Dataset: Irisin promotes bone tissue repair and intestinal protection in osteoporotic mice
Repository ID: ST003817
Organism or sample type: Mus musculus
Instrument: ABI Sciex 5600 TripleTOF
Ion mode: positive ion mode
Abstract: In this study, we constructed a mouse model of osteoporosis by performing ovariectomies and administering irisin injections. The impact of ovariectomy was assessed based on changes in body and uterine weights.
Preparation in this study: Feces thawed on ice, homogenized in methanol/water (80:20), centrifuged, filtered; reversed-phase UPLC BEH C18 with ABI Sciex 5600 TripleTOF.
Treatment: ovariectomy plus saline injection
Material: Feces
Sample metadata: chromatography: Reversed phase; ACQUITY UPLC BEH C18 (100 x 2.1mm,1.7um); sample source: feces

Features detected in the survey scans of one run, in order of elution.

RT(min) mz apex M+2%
5.58 803.5427 4.1e6 -
5.58 669.4910 4.1e6 -
5.58 410.2576 3.5e6 -
5.58 605.3960 3.4e6 -
5.58 487.3417 2.0e6 -
5.58 486.2303 1.8e6 -
5.58 436.3421 1.8e6 -
5.58 435.3214 1.6e6 -
5.58 248.1569 1.5e6 -
5.58 327.2680 1.3e6 -
5.58 835.4797 1.1e6 -
5.58 457.3031 1.1e6 -
5.59 598.3370 7.7e6 -
5.59 119.0855 5.7e6 -
5.59 256.1456 4.2e6 -
5.59 265.1510 3.1e6 -
5.59 276.6590 3.0e6 -
5.59 145.1010 2.9e6 -
5.59 255.1266 2.5e6 -
5.59 264.1319 2.4e6 -
5.59 247.1405 1.1e6 -
5.59 418.2439 1.0e6 -
5.60 449.3351 3.5e6 -
5.60 427.3536 3.4e6 -
5.60 192.0654 2.2e6 -
5.61 432.2378 1.0e7 -
5.61 437.1935 5.5e6 -
5.61 453.1673 5.4e6 -
5.61 460.2690 3.4e6 -
5.61 135.0804 2.7e6 -
5.61 409.3424 2.6e6 -
5.61 333.1697 2.1e6 -
5.61 514.3165 1.9e6 -
5.61 323.2581 1.8e6 -
5.62 281.1383 1.7e6 -
5.63 329.2146 2.0e6 -
5.63 323.2217 1.9e6 -
5.63 411.2144 1.1e6 -
5.66 208.0603 8.8e6 -
5.66 426.2613 6.2e6 -
5.66 162.0549 5.8e6 -
5.66 580.3267 2.3e6 -
5.66 190.0498 1.1e6 -
5.67 146.0600 3.7e6 -
5.67 411.2506 1.5e6 -
5.68 406.2951 9.0e6 -
5.68 330.1699 2.5e6 -
5.68 255.1378 2.1e6 -
5.68 325.2526 1.4e6 -
5.68 351.2532 1.3e6 -
5.68 234.6246 1.3e6 -
5.68 353.2476 1.3e6 -
5.69 183.0805 3.5e6 -
5.69 602.3296 2.4e6 -
5.70 110.5219 1.3e6 -
5.71 227.1278 1.8e6 -
5.71 230.2115 1.0e6 -
5.73 296.1857 6.0e6 -
5.73 384.2746 1.0e6 -
5.74 445.3041 4.8e6 -
5.74 97.5147 1.1e6 -
5.76 149.0961 3.9e6 -
5.76 94.0455 3.7e6 -
5.78 423.3220 1.0e7 -
5.78 405.3114 4.7e6 -
5.78 110.5219 1.9e6 -
5.78 461.2762 1.4e6 -
5.78 446.3075 1.2e6 -
5.81 465.3329 1.4e6 -
5.83 110.5219 1.9e6 -
5.83 328.2120 1.2e6 -
5.84 81.5211 4.4e6 -
5.84 286.3107 3.0e6 -
5.84 109.0226 1.4e6 -
5.85 459.3474 8.9e6 -
5.85 441.3368 8.9e6 -
5.85 111.0205 7.9e6 -
5.85 89.5072 4.6e6 -
5.85 112.0181 3.1e6 -
5.85 97.9917 1.4e6 -
5.87 251.1643 2.3e6 -
5.88 90.5263 1.0e7 -
5.88 98.0968 9.8e6 -
5.88 154.9902 5.3e6 -
5.88 139.0178 1.3e6 -
5.88 227.2006 1.1e6 -
5.89 195.1017 5.8e6 -
5.89 110.5219 1.7e6 -
5.89 443.3528 1.6e6 -
5.89 468.3086 1.5e6 -
5.89 167.0703 1.2e6 -
5.90 415.3211 7.1e6 -
5.90 253.2163 1.1e6 -
5.90 99.0141 9.9e5 -
5.90 433.3315 9.8e5 -
5.91 242.2842 4.7e6 -
5.91 99.5315 2.5e6 -
5.91 425.3410 2.0e6 -
5.91 102.5358 1.6e6 -
5.94 471.3107 9.3e6 -
5.94 309.2424 2.0e6 -
5.94 327.2531 1.7e6 -
5.95 407.2794 1.2e6 -
5.97 137.0597 1.5e6 -
5.98 455.3156 8.8e6 -
5.98 361.2373 3.3e6 -
5.98 177.1638 3.1e6 -
5.98 427.3209 2.0e6 -
5.98 87.3994 1.3e6 -
6.01 352.2479 1.2e6 -
6.02 236.6400 1.7e6 -
6.02 287.2217 1.1e6 -
6.03 257.1535 8.9e6 -
6.03 87.2874 6.2e6 -
6.04 328.3211 1.2e6 -
6.05 582.3427 9.0e6 9
6.05 87.3990 6.2e6 -
6.05 412.2734 3.9e6 -
6.05 488.2459 3.2e6 -
6.05 192.1382 2.8e6 -
6.05 443.3155 1.9e6 -
6.05 353.2689 1.9e6 -
6.05 245.6455 1.7e6 -
6.05 87.5105 1.3e6 -
6.05 312.3262 1.3e6 -
6.05 529.2721 1.0e6 -
6.06 91.0546 7.3e6 -
6.06 93.0702 3.1e6 -
6.06 84.2851 1.7e6 -
6.06 466.2927 1.1e6 -
6.08 81.0704 7.5e6 -
6.08 175.1481 4.0e6 -
6.08 203.1794 3.8e6 -
6.08 201.1635 2.1e6 -
6.08 432.7867 2.0e6 -
6.08 780.5512 2.0e6 -
6.08 163.1480 1.9e6 -
6.08 167.1066 1.5e6 -
6.08 187.1479 1.3e6 -
6.08 209.1534 1.2e6 -
6.08 804.5650 1.1e6 -
6.09 807.5733 1.0e7 29
6.09 243.2107 7.8e6 -
6.09 195.1379 7.6e6 -
6.09 105.0701 7.1e6 -
6.09 119.0856 5.8e6 -
6.09 767.5813 5.6e6 20
6.09 415.2814 5.4e6 -
6.09 135.1167 5.1e6 -
6.09 608.4194 5.1e6 -
6.09 189.1637 4.9e6 -
6.09 133.1011 4.5e6 -
6.09 229.1951 4.1e6 -
6.09 147.1167 4.0e6 -
6.09 161.1324 3.8e6 -
6.09 247.1692 3.0e6 -
6.09 839.5107 3.0e6 36
6.09 207.1378 2.8e6 -
6.09 87.5107 2.7e6 -
6.09 398.3044 2.6e6 -
6.09 410.3271 2.4e6 -
6.09 145.1010 2.3e6 -
6.09 159.1167 2.1e6 -
6.09 832.5704 2.1e6 -
6.09 263.2004 2.0e6 -
6.09 249.1849 1.9e6 -
6.09 224.1280 1.9e6 -
6.09 237.1849 1.9e6 -
6.09 806.5678 1.6e6 -
6.09 531.2723 1.6e6 -
6.09 431.2553 1.4e6 -
6.09 89.3189 1.4e6 -
6.09 169.1222 1.3e6 -
6.09 823.5436 1.3e6 -
6.09 115.0544 1.1e6 -
6.09 482.3469 1.1e6 -
6.09 117.0700 1.0e6 -
6.10 215.1794 7.4e6 -
6.10 321.2574 6.1e6 -
6.10 118.0653 5.9e6 -
6.10 107.0857 4.5e6 -
6.10 121.1012 3.7e6 -
6.10 181.1222 2.8e6 -
6.10 604.3242 2.8e6 -
6.10 261.1848 2.1e6 -
6.10 131.0855 2.0e6 -
6.10 620.2975 1.5e6 -
6.10 490.2460 1.1e6 -
6.10 173.1325 1.1e6 -
6.11 192.0653 7.7e6 -
6.11 146.0599 6.9e6 -
6.11 149.1324 3.1e6 -
6.11 564.3317 2.8e6 -
6.11 122.0813 2.1e6 -
6.11 99.1357 1.6e6 -
6.11 599.3696 1.5e6 -
6.11 301.2161 1.4e6 -
6.11 865.6173 1.1e6 -
6.12 413.2659 4.3e6 -
6.12 337.2524 3.4e6 -
